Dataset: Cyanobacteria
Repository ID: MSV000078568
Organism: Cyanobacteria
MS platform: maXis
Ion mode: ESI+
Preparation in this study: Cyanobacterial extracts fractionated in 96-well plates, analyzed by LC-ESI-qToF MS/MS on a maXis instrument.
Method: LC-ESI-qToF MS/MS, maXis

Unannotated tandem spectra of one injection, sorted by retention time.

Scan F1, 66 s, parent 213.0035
peak(199.013, 6)  peak(177.004, 13)  peak(176.009, 35)  peak(168.923, 6)  peak(167.130, 7)  peak(147.002, 6)  peak(146.006, 45)  peak(137.999, 8)  peak(137.001, 100)  peak(136.942, 7)  peak(135.062, 6)  peak(127.079, 6)  peak(125.007, 8)  peak(116.005, 17)  peak(107.000, 46)  peak(105.068, 7)  peak(97.994, 18)  peak(90.990, 7).

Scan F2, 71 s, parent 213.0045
peak(177.006, 3)  peak(176.008, 25)  peak(147.007, 3)  peak(146.006, 70)  peak(138.000, 10)  peak(137.100, 2)  peak(137.001, 100)  peak(125.987, 3)  peak(117.007, 2)  peak(116.004, 15)  peak(106.999, 19)  peak(97.994, 21)  peak(89.981, 2).

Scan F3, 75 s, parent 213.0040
peak(186.960, 8)  peak(177.005, 7)  peak(176.007, 34)  peak(147.933, 7)  peak(147.001, 20)  peak(146.006, 89)  peak(138.992, 6)  peak(138.001, 13)  peak(137.001, 100)  peak(135.047, 7)  peak(126.011, 6)  peak(120.005, 7)  peak(116.004, 8)  peak(108.994, 7)  peak(107.995, 7)  peak(106.999, 24)  peak(97.993, 33)  peak(89.975, 7).

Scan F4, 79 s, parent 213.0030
peak(211.147, 4)  peak(176.998, 5)  peak(176.009, 13)  peak(166.126, 6)  peak(146.006, 100)  peak(137.997, 9)  peak(137.105, 6)  peak(137.075, 4)  peak(137.000, 79)  peak(136.956, 5)  peak(134.032, 5)  peak(116.004, 23)  peak(107.999, 5)  peak(106.998, 31)  peak(98.992, 4)  peak(97.994, 32)  peak(89.979, 5)  peak(80.927, 4).

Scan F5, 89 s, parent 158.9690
peak(147.004, 6)  peak(146.006, 32)  peak(137.998, 11)  peak(137.001, 44)  peak(136.970, 4)  peak(125.009, 5)  peak(117.006, 8)  peak(116.973, 4)  peak(116.005, 46)  peak(113.966, 4)  peak(109.963, 4)  peak(108.997, 4)  peak(107.998, 13)  peak(107.000, 100)  peak(101.984, 4)  peak(98.991, 15)  peak(97.994, 91)  peak(90.988, 4).

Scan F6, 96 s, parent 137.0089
peak(120.982, 9)  peak(117.000, 15)  peak(116.051, 8)  peak(116.005, 100)  peak(115.907, 10)  peak(114.985, 8)  peak(110.006, 16)  peak(109.011, 13)  peak(108.001, 9)  peak(106.999, 88)  peak(106.978, 9)  peak(101.002, 9)  peak(100.002, 8)  peak(97.995, 74)  peak(90.985, 8)  peak(89.979, 10)  peak(81.988, 8)  peak(71.881, 10).

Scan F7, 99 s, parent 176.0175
peak(156.980, 4)  peak(148.000, 6)  peak(147.002, 13)  peak(146.006, 100)  peak(140.010, 4)  peak(138.997, 9)  peak(138.001, 22)  peak(137.138, 4)  peak(137.001, 90)  peak(134.954, 4)  peak(117.003, 11)  peak(116.005, 66)  peak(107.996, 20)  peak(107.000, 63)  peak(101.003, 15)  peak(98.994, 5)  peak(97.994, 88)  peak(89.975, 7).

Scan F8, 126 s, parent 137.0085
peak(125.009, 14)  peak(124.983, 8)  peak(124.966, 8)  peak(124.015, 9)  peak(121.976, 8)  peak(121.046, 8)  peak(117.000, 8)  peak(116.938, 9)  peak(116.003, 70)  peak(115.009, 11)  peak(114.988, 9)  peak(109.011, 9)  peak(107.000, 100)  peak(105.980, 7)  peak(99.988, 8)  peak(98.992, 8)  peak(97.994, 78)  peak(90.983, 7).

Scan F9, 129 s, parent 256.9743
peak(254.945, 5)  peak(239.154, 4)  peak(224.970, 4)  peak(218.092, 4)  peak(217.061, 5)  peak(196.956, 19)  peak(190.945, 4)  peak(180.948, 5)  peak(179.957, 4)  peak(178.945, 100)  peak(176.950, 13)  peak(162.973, 7)  peak(152.967, 5)  peak(150.953, 5)  peak(135.891, 7)  peak(134.956, 14)  peak(132.937, 6)  peak(127.119, 4).

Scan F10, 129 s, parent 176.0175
peak(158.009, 7)  peak(147.004, 7)  peak(146.006, 66)  peak(144.987, 7)  peak(140.006, 7)  peak(137.998, 35)  peak(137.001, 84)  peak(135.954, 7)  peak(125.010, 14)  peak(119.997, 7)  peak(116.005, 65)  peak(110.998, 7)  peak(107.998, 14)  peak(106.998, 65)  peak(101.003, 32)  peak(100.077, 9)  peak(97.993, 100)  peak(96.941, 8).

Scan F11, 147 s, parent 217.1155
peak(201.004, 6)  peak(178.947, 6)  peak(177.006, 10)  peak(176.008, 23)  peak(155.010, 4)  peak(150.949, 6)  peak(148.002, 6)  peak(147.004, 25)  peak(146.006, 43)  peak(140.005, 4)  peak(138.998, 6)  peak(137.998, 10)  peak(137.002, 100)  peak(134.952, 6)  peak(133.954, 4)  peak(116.004, 13)  peak(106.999, 15)  peak(97.994, 20).

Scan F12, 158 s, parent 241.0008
peak(189.981, 9)  peak(181.984, 8)  peak(180.983, 28)  peak(180.130, 11)  peak(174.956, 8)  peak(162.972, 100)  peak(157.049, 7)  peak(138.149, 8)  peak(134.979, 7)  peak(116.967, 5)  peak(107.968, 10)  peak(100.988, 7).

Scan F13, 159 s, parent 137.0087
peak(134.978, 8)  peak(132.949, 7)  peak(125.011, 8)  peak(124.024, 6)  peak(117.997, 7)  peak(116.004, 63)  peak(109.012, 11)  peak(108.020, 6)  peak(107.997, 11)  peak(106.999, 100)  peak(105.981, 9)  peak(102.929, 6)  peak(99.989, 14)  peak(98.995, 8)  peak(98.982, 6)  peak(97.995, 77)  peak(80.963, 5)  peak(68.937, 7).

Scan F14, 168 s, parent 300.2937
peak(285.056, 32)  peak(280.228, 49)  peak(275.266, 36)  peak(263.729, 83)  peak(257.018, 34)  peak(256.840, 35)  peak(253.960, 35)  peak(243.724, 38)  peak(240.986, 58)  peak(235.142, 40)  peak(223.946, 40)  peak(223.914, 42)  peak(220.935, 53)  peak(208.167, 37)  peak(163.973, 34)  peak(162.973, 65)  peak(146.005, 36)  peak(140.143, 100).

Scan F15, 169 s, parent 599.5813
peak(585.980, 26)  peak(558.004, 27)  peak(530.487, 26)  peak(529.516, 26)  peak(528.985, 26)  peak(521.518, 29)  peak(519.983, 26)  peak(519.488, 71)  peak(487.415, 29)  peak(486.434, 29)  peak(460.415, 33)  peak(416.939, 27)  peak(329.858, 27)  peak(329.251, 26)  peak(321.287, 29)  peak(283.157, 26)  peak(140.140, 100)  peak(136.972, 26).

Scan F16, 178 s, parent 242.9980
peak(241.176, 30)  peak(240.992, 8)  peak(226.956, 7)  peak(204.989, 7)  peak(182.972, 8)  peak(181.990, 9)  peak(180.982, 37)  peak(173.079, 7)  peak(168.951, 7)  peak(166.996, 13)  peak(165.093, 10)  peak(164.971, 8)  peak(163.979, 8)  peak(162.973, 100)  peak(145.103, 6)  peak(134.980, 16)  peak(123.007, 7)  peak(95.086, 7).

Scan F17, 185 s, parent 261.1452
peak(259.113, 51)  peak(258.975, 74)  peak(250.007, 49)  peak(243.138, 46)  peak(220.988, 47)  peak(219.103, 100)  peak(211.208, 51)  peak(179.967, 70)  peak(179.949, 84)  peak(178.945, 76)  peak(176.003, 56)  peak(168.941, 54)  peak(164.968, 47)  peak(151.927, 46)  peak(144.992, 47)  peak(134.956, 57)  peak(83.006, 45)  peak(74.058, 45).

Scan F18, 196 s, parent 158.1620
peak(147.998, 7)  peak(146.004, 34)  peak(138.996, 7)  peak(138.000, 8)  peak(137.000, 39)  peak(126.038, 6)  peak(125.061, 6)  peak(125.016, 7)  peak(124.026, 7)  peak(117.999, 6)  peak(117.004, 10)  peak(116.932, 6)  peak(116.004, 79)  peak(108.994, 10)  peak(106.999, 100)  peak(99.988, 6)  peak(97.994, 47)  peak(91.974, 7).

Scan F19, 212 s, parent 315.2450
peak(313.165, 26)  peak(292.933, 24)  peak(289.011, 18)  peak(285.113, 19)  peak(269.116, 22)  peak(257.159, 17)  peak(256.942, 18)  peak(244.972, 16)  peak(240.988, 100)  peak(227.811, 17)  peak(180.982, 24)  peak(176.027, 16)  peak(163.016, 21)  peak(162.971, 80)  peak(158.965, 26)  peak(156.952, 15)  peak(149.058, 17)  peak(129.054, 16).

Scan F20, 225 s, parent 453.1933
peak(402.298, 70)  peak(398.769, 70)  peak(392.954, 77)  peak(382.726, 68)  peak(372.943, 74)  peak(351.249, 85)  peak(349.874, 100)  peak(337.112, 75)  peak(328.814, 92)  peak(292.925, 68)  peak(268.115, 85)  peak(219.056, 68)  peak(218.912, 75)  peak(178.938, 77)  peak(176.933, 81)  peak(136.974, 91).

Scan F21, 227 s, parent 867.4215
peak(456.161, 2)  peak(455.168, 12)  peak(454.170, 32)  peak(453.167, 100)  peak(437.187, 2).

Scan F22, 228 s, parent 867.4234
peak(456.167, 2)  peak(455.167, 16)  peak(454.170, 21)  peak(453.167, 100).

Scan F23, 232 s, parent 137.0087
peak(134.979, 9)  peak(134.944, 8)  peak(132.001, 8)  peak(130.017, 8)  peak(123.993, 8)  peak(120.001, 7)  peak(118.025, 7)  peak(116.005, 78)  peak(114.983, 13)  peak(108.003, 8)  peak(106.999, 100)  peak(105.984, 8)  peak(101.009, 7)  peak(98.992, 7)  peak(97.994, 93)  peak(90.004, 8)  peak(89.983, 7)  peak(67.081, 9).

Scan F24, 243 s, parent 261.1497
peak(259.281, 64)  peak(259.116, 42)  peak(258.267, 56)  peak(252.135, 46)  peak(231.115, 42)  peak(219.097, 95)  peak(199.968, 47)  peak(198.953, 64)  peak(196.956, 42)  peak(182.085, 42)  peak(180.982, 75)  peak(180.946, 100)  peak(178.942, 42)  peak(166.963, 42)  peak(148.970, 45)  peak(136.956, 45)  peak(128.063, 42)  peak(103.957, 54).

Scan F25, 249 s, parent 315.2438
peak(313.196, 39)  peak(273.910, 34)  peak(260.090, 34)  peak(253.961, 60)  peak(239.160, 36)  peak(239.061, 35)  peak(238.978, 36)  peak(238.919, 42)  peak(233.971, 39)  peak(229.117, 36)  peak(227.979, 34)  peak(219.095, 37)  peak(200.968, 34)  peak(180.980, 40)  peak(176.997, 37)  peak(171.144, 36)  peak(162.974, 100)  peak(157.134, 38).

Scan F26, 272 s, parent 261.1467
peak(259.117, 100)  peak(232.093, 52)  peak(219.096, 99)  peak(202.040, 60)  peak(201.121, 68)  peak(201.087, 60)  peak(193.066, 53)  peak(192.809, 55)  peak(189.159, 59)  peak(188.913, 59)  peak(181.961, 55)  peak(180.964, 61)  peak(179.968, 51)  peak(178.946, 54)  peak(152.968, 56)  peak(138.999, 52)  peak(136.991, 56)  peak(134.960, 73).

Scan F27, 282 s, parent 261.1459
peak(259.281, 100)  peak(259.148, 37)  peak(254.933, 43)  peak(246.016, 35)  peak(244.975, 37)  peak(244.940, 37)  peak(237.102, 37)  peak(236.991, 37)  peak(219.107, 34)  peak(197.976, 69)  peak(189.973, 33)  peak(186.179, 34)  peak(180.947, 43)  peak(179.959, 38)  peak(162.971, 34)  peak(159.141, 40)  peak(142.928, 37)  peak(137.082, 43).

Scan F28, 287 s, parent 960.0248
peak(900.746, 68)  peak(885.218, 71)  peak(880.641, 74)  peak(875.504, 100)  peak(862.217, 65)  peak(860.792, 68)  peak(841.290, 79)  peak(838.654, 71)  peak(812.834, 74)  peak(794.643, 65)  peak(741.757, 74)  peak(733.881, 66)  peak(681.241, 65)  peak(621.171, 68)  peak(576.313, 77)  peak(573.831, 81)  peak(568.219, 66)  peak(226.948, 74).

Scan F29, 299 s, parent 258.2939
peak(256.304, 100)  peak(256.262, 80)  peak(232.952, 30)  peak(219.947, 28)  peak(219.095, 54)  peak(217.137, 41)  peak(215.997, 35)  peak(196.956, 44)  peak(179.958, 58)  peak(179.039, 28)  peak(178.946, 29)  peak(162.971, 54)  peak(160.021, 34)  peak(151.105, 32)  peak(150.950, 29)  peak(135.958, 36)  peak(115.139, 41)  peak(110.102, 28).

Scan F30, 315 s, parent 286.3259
peak(284.293, 100)  peak(274.948, 78)  peak(267.082, 69)  peak(240.268, 72)  peak(238.246, 83)  peak(230.958, 85)  peak(224.963, 78)  peak(220.936, 72)  peak(218.011, 98)  peak(204.043, 74)  peak(201.134, 82)  peak(179.105, 68)  peak(176.119, 85)  peak(171.037, 86)  peak(152.948, 78)  peak(146.007, 80)  peak(139.109, 78)  peak(101.003, 88).

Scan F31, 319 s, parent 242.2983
peak(240.083, 8)  peak(237.187, 7)  peak(228.971, 7)  peak(224.145, 7)  peak(216.984, 6)  peak(210.149, 6)  peak(203.100, 7)  peak(199.953, 7)  peak(195.111, 7)  peak(180.983, 31)  peak(175.116, 8)  peak(168.987, 7)  peak(163.973, 7)  peak(162.974, 100)  peak(147.127, 8)  peak(143.998, 7)  peak(113.056, 7)  peak(107.968, 6).

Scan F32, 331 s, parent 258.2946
peak(256.307, 54)  peak(256.265, 86)  peak(255.167, 55)  peak(241.000, 59)  peak(240.268, 53)  peak(239.966, 49)  peak(217.929, 58)  peak(197.976, 62)  peak(180.004, 52)  peak(179.964, 100)  peak(178.941, 88)  peak(166.010, 62)  peak(162.974, 88)  peak(161.100, 55)  peak(137.128, 48)  peak(134.974, 53)  peak(121.098, 49)  peak(101.951, 48).

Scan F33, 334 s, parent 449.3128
peak(447.325, 100)  peak(406.168, 55)  peak(401.259, 52)  peak(371.164, 61)  peak(366.928, 53)  peak(350.000, 53)  peak(317.225, 53)  peak(313.168, 52)  peak(304.929, 51)  peak(302.955, 52)  peak(263.012, 54)  peak(253.121, 54)  peak(210.990, 68)  peak(210.060, 52)  peak(179.974, 63)  peak(167.037, 51)  peak(139.986, 66)  peak(99.990, 71).

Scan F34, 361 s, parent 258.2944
peak(256.298, 100)  peak(256.262, 48)  peak(236.979, 18)  peak(232.940, 19)  peak(223.889, 18)  peak(219.097, 29)  peak(203.100, 20)  peak(197.973, 19)  peak(194.112, 17)  peak(193.121, 18)  peak(186.040, 19)  peak(182.953, 24)  peak(180.991, 19)  peak(178.945, 34)  peak(177.126, 17)  peak(137.137, 18)  peak(113.011, 18)  peak(97.099, 17).

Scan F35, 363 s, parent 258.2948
peak(256.299, 100)  peak(256.263, 34)  peak(256.096, 14)  peak(255.116, 11)  peak(238.986, 13)  peak(236.963, 16)  peak(219.105, 13)  peak(198.114, 12)  peak(179.963, 22)  peak(177.906, 11)  peak(173.034, 16)  peak(163.998, 13)  peak(162.978, 12)  peak(145.118, 12)  peak(134.955, 11)  peak(120.984, 12)  peak(71.954, 17)  peak(70.070, 13).

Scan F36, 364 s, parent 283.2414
peak(281.184, 37)  peak(281.110, 36)  peak(265.248, 63)  peak(257.155, 36)  peak(250.140, 36)  peak(245.123, 41)  peak(224.006, 42)  peak(214.931, 44)  peak(206.032, 35)  peak(169.124, 35)  peak(162.972, 100)  peak(158.905, 36)  peak(155.062, 36)  peak(151.149, 45)  peak(135.116, 40)  peak(134.973, 35)  peak(125.101, 39)  peak(75.891, 39).

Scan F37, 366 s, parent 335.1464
peak(301.882, 24)  peak(288.151, 23)  peak(276.012, 25)  peak(273.008, 23)  peak(271.930, 24)  peak(259.971, 24)  peak(259.272, 24)  peak(258.275, 100)  peak(257.978, 47)  peak(247.128, 27)  peak(223.940, 22)  peak(220.939, 24)  peak(214.918, 35)  peak(197.972, 25)  peak(162.982, 29)  peak(162.107, 32)  peak(119.933, 26)  peak(100.859, 25).

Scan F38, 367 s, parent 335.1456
peak(333.233, 27)  peak(333.203, 60)  peak(319.128, 34)  peak(274.727, 29)  peak(264.891, 28)  peak(261.958, 34)  peak(259.304, 26)  peak(258.875, 30)  peak(258.278, 100)  peak(256.265, 29)  peak(234.144, 29)  peak(213.042, 28)  peak(197.975, 76)  peak(180.985, 31)  peak(179.961, 86)  peak(177.007, 33)  peak(175.037, 26)  peak(91.985, 33).

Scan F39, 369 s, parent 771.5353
peak(736.998, 58)  peak(728.986, 42)  peak(685.354, 31)  peak(628.956, 47)  peak(616.859, 42)  peak(612.805, 58)  peak(567.829, 42)  peak(371.165, 53)  peak(264.995, 43)  peak(226.952, 100)  peak(190.934, 46).

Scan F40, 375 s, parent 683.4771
peak(679.552, 79)  peak(622.291, 64)  peak(617.024, 60)  peak(616.743, 60)  peak(597.783, 62)  peak(582.827, 71)  peak(531.972, 75)  peak(518.281, 61)  peak(425.364, 58)  peak(407.126, 62)  peak(406.168, 60)  peak(391.075, 58)  peak(341.114, 60)  peak(332.175, 61)  peak(276.128, 61)  peak(232.090, 69)  peak(220.930, 100)  peak(103.039, 68).

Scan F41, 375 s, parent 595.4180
peak(593.324, 83)  peak(559.489, 72)  peak(530.871, 74)  peak(529.002, 91)  peak(463.090, 83)  peak(440.135, 85)  peak(433.219, 72)  peak(431.402, 74)  peak(363.183, 68)  peak(359.200, 70)  peak(331.171, 66)  peak(318.214, 100)  peak(243.959, 79)  peak(227.150, 83)  peak(226.943, 72)  peak(213.105, 66)  peak(171.061, 68)  peak(145.995, 77).

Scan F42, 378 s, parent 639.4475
peak(618.246, 67)  peak(594.731, 77)  peak(581.334, 59)  peak(569.267, 61)  peak(569.224, 84)  peak(510.311, 66)  peak(484.156, 63)  peak(480.083, 88)  peak(460.362, 69)  peak(371.161, 60)  peak(364.200, 64)  peak(363.179, 63)  peak(361.236, 64)  peak(303.152, 57)  peak(287.147, 90)  peak(226.951, 100)  peak(140.085, 80)  peak(139.076, 63).

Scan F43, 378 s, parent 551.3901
peak(519.505, 95)  peak(486.871, 82)  peak(485.870, 79)  peak(479.024, 80)  peak(420.726, 80)  peak(414.852, 91)  peak(354.861, 70)  peak(329.865, 66)  peak(325.039, 71)  peak(287.142, 73)  peak(277.117, 68)  peak(207.960, 71)  peak(188.065, 100)  peak(185.070, 66)  peak(171.063, 73)  peak(127.036, 89)  peak(112.049, 93)  peak(111.037, 96).

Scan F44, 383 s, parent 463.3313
peak(441.146, 51)  peak(428.304, 51)  peak(406.167, 52)  peak(404.320, 46)  peak(399.762, 47)  peak(391.753, 60)  peak(377.200, 100)  peak(375.892, 46)  peak(362.897, 47)  peak(337.159, 64)  peak(313.218, 47)  peak(279.192, 51)  peak(261.971, 50)  peak(226.958, 58)  peak(217.105, 47)  peak(198.072, 73)  peak(127.034, 67)  peak(111.044, 63).

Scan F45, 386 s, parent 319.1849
peak(317.331, 42)  peak(317.282, 32)  peak(317.207, 56)  peak(317.079, 31)  peak(297.006, 42)  peak(295.074, 38)  peak(283.003, 32)  peak(277.217, 30)  peak(255.890, 30)  peak(254.907, 41)  peak(241.909, 27)  peak(241.022, 30)  peak(240.986, 100)  peak(219.100, 28)  peak(206.879, 29)  peak(180.989, 27)  peak(162.916, 41)  peak(132.126, 30).

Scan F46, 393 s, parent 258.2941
peak(256.262, 100)  peak(256.074, 42)  peak(227.132, 45)  peak(223.982, 42)  peak(219.096, 82)  peak(217.072, 46)  peak(207.171, 42)  peak(188.973, 40)  peak(185.005, 40)  peak(180.948, 40)  peak(179.968, 82)  peak(175.154, 47)  peak(163.980, 38)  peak(149.128, 46)  peak(146.096, 48)  peak(142.959, 40)  peak(135.080, 43)  peak(123.117, 43).

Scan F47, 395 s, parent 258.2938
peak(256.302, 88)  peak(256.263, 91)  peak(243.025, 74)  peak(240.262, 73)  peak(224.194, 83)  peak(219.101, 77)  peak(215.112, 77)  peak(200.108, 73)  peak(181.044, 74)  peak(178.972, 68)  peak(178.940, 74)  peak(177.951, 70)  peak(176.135, 83)  peak(171.076, 79)  peak(168.013, 94)  peak(133.100, 100)  peak(112.120, 71)  peak(87.017, 95).

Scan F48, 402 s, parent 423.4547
peak(421.777, 43)  peak(421.242, 39)  peak(421.213, 50)  peak(420.272, 54)  peak(400.002, 44)  peak(396.356, 48)  peak(347.129, 37)  peak(340.013, 47)  peak(323.270, 56)  peak(322.143, 37)  peak(313.176, 43)  peak(298.903, 46)  peak(288.921, 100)  peak(278.890, 44)  peak(275.907, 44)  peak(262.100, 38)  peak(239.147, 50)  peak(140.147, 65).

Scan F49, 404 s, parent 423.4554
peak(421.243, 42)  peak(420.281, 39)  peak(420.189, 37)  peak(419.749, 30)  peak(410.934, 28)  peak(392.747, 30)  peak(364.889, 27)  peak(363.320, 32)  peak(359.137, 31)  peak(351.174, 38)  peak(343.150, 31)  peak(342.921, 27)  peak(322.143, 28)  peak(289.918, 32)  peak(288.924, 100)  peak(226.949, 37)  peak(172.104, 31)  peak(140.148, 30).

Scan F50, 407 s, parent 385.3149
peak(383.280, 100)  peak(383.252, 36)  peak(382.886, 42)  peak(346.958, 45)  peak(345.865, 37)  peak(341.214, 34)  peak(318.869, 45)  peak(315.057, 35)  peak(309.924, 43)  peak(307.158, 42)  peak(306.120, 42)  peak(299.905, 42)  peak(234.041, 35)  peak(215.054, 34)  peak(211.123, 38)  peak(197.186, 37)  peak(82.001, 35)  peak(56.942, 43).

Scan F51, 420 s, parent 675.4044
peak(367.186, 3)  peak(351.184, 11)  peak(350.181, 24)  peak(349.177, 100)  peak(216.105, 2).

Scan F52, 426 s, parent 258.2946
peak(240.167, 78)  peak(235.135, 78)  peak(224.089, 77)  peak(222.029, 71)  peak(218.926, 69)  peak(214.917, 71)  peak(213.016, 82)  peak(208.181, 78)  peak(197.972, 100)  peak(179.961, 71)  peak(178.948, 74)  peak(178.002, 69)  peak(177.113, 71)  peak(162.975, 80)  peak(150.812, 75)  peak(148.921, 74)  peak(146.072, 89)  peak(113.128, 71).

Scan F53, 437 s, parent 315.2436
peak(313.331, 58)  peak(313.203, 100)  peak(313.157, 59)  peak(298.164, 62)  peak(285.883, 59)  peak(279.917, 55)  peak(278.880, 70)  peak(277.207, 60)  peak(257.117, 73)  peak(232.099, 64)  peak(220.987, 56)  peak(203.916, 52)  peak(193.126, 52)  peak(187.060, 55)  peak(177.113, 56)  peak(123.077, 53)  peak(121.100, 68)  peak(101.001, 59).

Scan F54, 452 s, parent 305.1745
peak(303.192, 63)  peak(303.145, 85)  peak(303.117, 44)  peak(300.894, 46)  peak(263.122, 54)  peak(249.182, 100)  peak(227.934, 69)  peak(224.086, 47)  peak(222.893, 59)  peak(213.138, 67)  peak(185.043, 67)  peak(184.978, 47)  peak(174.890, 48)  peak(172.091, 72)  peak(149.021, 46)  peak(147.079, 49)  peak(139.018, 53)  peak(130.089, 60).

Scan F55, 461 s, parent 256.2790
peak(254.252, 73)  peak(254.170, 66)  peak(252.919, 66)  peak(240.268, 72)  peak(239.148, 94)  peak(235.285, 66)  peak(215.927, 91)  peak(202.775, 76)  peak(194.001, 64)  peak(184.975, 73)  peak(178.946, 72)  peak(176.970, 75)  peak(157.891, 67)  peak(130.976, 76)  peak(123.028, 100)  peak(101.946, 66)  peak(97.101, 84)  peak(86.904, 67).

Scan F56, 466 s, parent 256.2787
peak(239.147, 64)  peak(227.166, 85)  peak(221.094, 61)  peak(219.174, 68)  peak(187.996, 64)  peak(187.057, 64)  peak(183.913, 84)  peak(178.999, 63)  peak(176.103, 61)  peak(174.054, 59)  peak(171.945, 63)  peak(153.165, 73)  peak(144.104, 59)  peak(125.132, 63)  peak(123.115, 100)  peak(101.956, 60)  peak(97.988, 68)  peak(78.984, 87).

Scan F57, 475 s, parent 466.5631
peak(463.772, 63)  peak(433.360, 65)  peak(403.308, 72)  peak(387.942, 80)  peak(374.886, 62)  peak(373.220, 85)  peak(353.269, 45)  peak(337.196, 67)  peak(281.899, 60)  peak(272.101, 100)  peak(259.939, 65)  peak(257.864, 63)  peak(226.956, 60)  peak(159.008, 60)  peak(135.052, 70).

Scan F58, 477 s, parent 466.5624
peak(464.303, 59)  peak(463.310, 57)  peak(463.284, 56)  peak(424.256, 55)  peak(400.890, 65)  peak(399.190, 48)  peak(379.199, 46)  peak(373.197, 55)  peak(353.262, 100)  peak(344.870, 47)  peak(332.956, 64)  peak(330.919, 53)  peak(329.255, 46)  peak(324.157, 57)  peak(301.216, 53)  peak(243.947, 56)  peak(216.929, 51)  peak(162.970, 48).

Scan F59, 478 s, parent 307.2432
peak(305.322, 10)  peak(305.255, 10)  peak(305.158, 100)  peak(268.114, 9)  peak(256.913, 11)  peak(255.098, 10)  peak(237.126, 10)  peak(228.235, 10)  peak(225.044, 14)  peak(224.211, 9)  peak(207.134, 9)  peak(203.181, 11)  peak(183.112, 11)  peak(180.047, 11)  peak(179.103, 11)  peak(158.963, 10)  peak(135.052, 20)  peak(77.090, 11).

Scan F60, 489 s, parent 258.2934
peak(256.263, 69)  peak(256.195, 36)  peak(256.157, 31)  peak(236.155, 42)  peak(220.121, 43)  peak(219.183, 33)  peak(219.127, 36)  peak(219.103, 100)  peak(216.109, 28)  peak(205.953, 31)  peak(196.926, 28)  peak(180.990, 30)  peak(176.013, 27)  peak(155.033, 27)  peak(152.147, 29)  peak(121.095, 33)  peak(109.063, 28)  peak(97.103, 33).

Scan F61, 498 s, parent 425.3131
peak(402.274, 28)  peak(391.718, 27)  peak(388.287, 24)  peak(384.203, 23)  peak(366.819, 23)  peak(320.385, 29)  peak(314.174, 22)  peak(298.913, 23)  peak(288.921, 100)  peak(226.949, 22)  peak(220.932, 49)  peak(218.922, 24)  peak(216.911, 23)  peak(176.984, 27)  peak(165.034, 24)  peak(140.915, 22)  peak(129.049, 27)  peak(105.066, 29).

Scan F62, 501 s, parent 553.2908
peak(551.577, 31)  peak(551.344, 100)  peak(551.263, 28)  peak(518.318, 31)  peak(512.832, 25)  peak(505.248, 30)  peak(495.831, 27)  peak(420.261, 26)  peak(420.188, 34)  peak(418.881, 34)  peak(374.844, 30)  peak(371.959, 27)  peak(334.887, 35)  peak(330.903, 26)  peak(289.918, 25)  peak(281.896, 25)  peak(256.119, 31)  peak(217.116, 35).

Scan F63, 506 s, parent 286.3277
peak(284.293, 100)  peak(281.164, 23)  peak(262.077, 16)  peak(236.073, 14)  peak(230.949, 19)  peak(220.933, 43)  peak(217.107, 22)  peak(210.187, 16)  peak(207.130, 16)  peak(205.074, 16)  peak(176.957, 14)  peak(174.101, 20)  peak(167.148, 15)  peak(156.053, 14)  peak(141.187, 18)  peak(134.173, 16)  peak(133.981, 15)  peak(115.101, 14).

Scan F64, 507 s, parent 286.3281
peak(284.328, 16)  peak(284.296, 100)  peak(273.163, 12)  peak(269.312, 13)  peak(268.306, 19)  peak(251.152, 11)  peak(238.938, 12)  peak(232.030, 16)  peak(228.247, 13)  peak(220.938, 21)  peak(219.212, 12)  peak(218.924, 13)  peak(215.068, 11)  peak(191.000, 12)  peak(159.141, 11)  peak(156.979, 11)  peak(103.080, 16)  peak(79.982, 13).

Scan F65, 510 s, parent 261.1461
peak(259.280, 100)  peak(259.171, 36)  peak(259.116, 24)  peak(259.072, 43)  peak(259.003, 20)  peak(258.263, 23)  peak(256.941, 22)  peak(236.982, 20)  peak(220.886, 28)  peak(198.958, 25)  peak(191.862, 21)  peak(180.988, 32)  peak(179.961, 26)  peak(140.035, 20)  peak(132.983, 20)  peak(100.997, 21).

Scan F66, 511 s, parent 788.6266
peak(775.598, 10)  peak(723.366, 9)  peak(718.871, 9)  peak(715.758, 11)  peak(623.419, 10)  peak(523.788, 10)  peak(509.215, 10)  peak(491.219, 10)  peak(299.260, 10)  peak(299.195, 11)  peak(226.953, 27)  peak(221.970, 12)  peak(198.979, 11)  peak(185.074, 10)  peak(184.072, 100)  peak(166.058, 9)  peak(145.018, 9)  peak(124.998, 9).

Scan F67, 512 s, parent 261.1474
peak(259.285, 82)  peak(259.112, 73)  peak(259.068, 100)  peak(258.289, 51)  peak(249.113, 54)  peak(225.841, 57)  peak(219.141, 41)  peak(216.103, 49)  peak(213.879, 43)  peak(208.143, 59)  peak(199.951, 39)  peak(188.131, 47)  peak(185.975, 49)  peak(180.988, 46)  peak(179.036, 53)  peak(164.016, 49)  peak(114.046, 67)  peak(101.099, 45).

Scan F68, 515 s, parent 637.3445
peak(614.897, 42)  peak(582.482, 37)  peak(582.248, 31)  peak(581.241, 82)  peak(569.106, 31)  peak(525.184, 39)  peak(498.893, 38)  peak(487.183, 31)  peak(443.227, 40)  peak(430.912, 86)  peak(393.081, 50)  peak(362.923, 38)  peak(321.297, 52)  peak(294.938, 40)  peak(288.260, 31)  peak(240.053, 39)  peak(226.954, 100)  peak(200.109, 31).

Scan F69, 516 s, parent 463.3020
peak(460.282, 35)  peak(443.348, 32)  peak(435.243, 34)  peak(425.155, 32)  peak(419.230, 39)  peak(401.831, 32)  peak(397.172, 34)  peak(383.938, 33)  peak(383.322, 39)  peak(379.067, 32)  peak(372.201, 39)  peak(338.195, 32)  peak(321.158, 36)  peak(242.274, 35)  peak(222.077, 36)  peak(214.249, 100)  peak(184.894, 39)  peak(182.795, 34).

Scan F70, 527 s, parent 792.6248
peak(790.729, 7)  peak(789.462, 8)  peak(775.555, 6)  peak(759.580, 9)  peak(758.572, 9)  peak(706.956, 7)  peak(661.930, 9)  peak(536.342, 6)  peak(480.262, 7)  peak(430.927, 6)  peak(425.404, 6)  peak(386.903, 7)  peak(343.219, 6)  peak(292.907, 6)  peak(238.080, 7)  peak(186.076, 8)  peak(184.071, 100)  peak(124.996, 7).

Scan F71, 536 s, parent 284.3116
peak(282.275, 100)  peak(274.170, 70)  peak(268.302, 97)  peak(255.890, 70)  peak(245.719, 65)  peak(236.006, 62)  peak(228.240, 88)  peak(184.161, 82)  peak(167.140, 77)  peak(158.176, 67)  peak(153.126, 74)  peak(151.149, 71)  peak(147.995, 77)  peak(141.161, 62)  peak(123.117, 61)  peak(121.091, 82)  peak(112.910, 85)  peak(102.026, 79).

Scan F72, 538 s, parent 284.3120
peak(282.277, 100)  peak(279.767, 46)  peak(274.331, 43)  peak(268.313, 43)  peak(263.914, 39)  peak(262.066, 37)  peak(247.240, 63)  peak(216.923, 46)  peak(216.249, 41)  peak(214.217, 42)  peak(206.996, 37)  peak(201.179, 41)  peak(189.959, 41)  peak(179.150, 41)  peak(175.860, 45)  peak(155.181, 41)  peak(123.081, 41)  peak(95.922, 47).

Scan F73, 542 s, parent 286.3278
peak(284.337, 27)  peak(284.293, 100)  peak(284.136, 18)  peak(282.026, 16)  peak(268.305, 25)  peak(239.024, 19)  peak(232.863, 18)  peak(220.932, 20)  peak(217.037, 16)  peak(203.990, 21)  peak(169.993, 16)  peak(167.109, 15)  peak(150.978, 16)  peak(135.055, 15)  peak(129.149, 16)  peak(127.144, 16)  peak(120.883, 16)  peak(97.121, 19).

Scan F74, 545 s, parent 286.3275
peak(284.330, 19)  peak(284.295, 100)  peak(284.194, 18)  peak(268.295, 19)  peak(263.080, 28)  peak(252.270, 19)  peak(243.891, 22)  peak(243.770, 24)  peak(232.739, 18)  peak(226.985, 22)  peak(224.999, 17)  peak(220.938, 34)  peak(162.965, 22)  peak(160.003, 22)  peak(152.943, 17)  peak(137.837, 22)  peak(113.132, 18)  peak(95.086, 20).
